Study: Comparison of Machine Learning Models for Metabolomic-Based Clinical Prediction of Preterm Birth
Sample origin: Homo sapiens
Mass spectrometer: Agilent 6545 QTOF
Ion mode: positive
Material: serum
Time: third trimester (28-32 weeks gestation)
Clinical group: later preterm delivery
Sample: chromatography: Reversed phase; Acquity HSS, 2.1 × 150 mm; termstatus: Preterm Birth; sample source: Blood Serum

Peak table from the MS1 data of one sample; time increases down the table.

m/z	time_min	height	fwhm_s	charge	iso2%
707.375	12.49	1.0e3	3	1	36
325.209	12.49	1.0e3	3	-	-
579.359	12.49	8.1e2	3	1	-
507.364	12.49	8.1e2	3	-	-
343.221	12.49	8.0e2	3	-	-
515.369	12.49	7.0e2	4	-	-
490.356	12.49	5.4e2	6	-	-
303.153	12.49	5.0e2	5	-	-
425.135	12.49	9.8e2	2	-	-
353.265	12.49	8.1e2	3	-	-
475.338	12.49	6.7e2	2	-	-
558.471	12.49	6.0e2	4	-	-
140.068	12.50	1.6e3	5	-	-
531.362	12.50	2.5e3	3	1	-
489.353	12.50	2.1e3	5	-	-
640.343	12.50	5.4e2	3	-	-
561.411	12.51	1.2e3	4	-	-
553.343	12.51	7.6e2	3	-	-
532.455	12.51	6.4e2	3	-	-
635.484	12.52	7.3e2	4	-	-
487.338	12.52	1.5e3	7	-	-
123.092	12.54	1.3e3	148	-	-
381.203	12.54	1.1e3	5	-	-
383.200	12.54	4.9e2	4	-	-
488.341	12.55	4.9e2	7	-	-
477.353	12.57	6.7e2	3	-	-
510.413	12.57	5.3e2	4	-	-
85.941	12.59	7.2e2	11	-	-
145.955	12.59	1.1e3	24	-	-
126.967	12.59	7.2e2	18	-	-
143.959	12.60	2.9e3	24	-	-
201.976	12.60	5.1e2	20	-	-
140.995	12.61	1.1e3	20	-	-
548.611	12.61	8.5e2	11	-	-
243.884	12.63	1.7e3	9	-	-
101.964	12.63	5.9e2	16	-	-
186.981	12.63	2.3e3	25	-	-
286.906	12.63	5.6e2	11	-	-
245.879	12.64	6.7e2	10	-	-
536.611	12.64	9.4e2	12	-	-
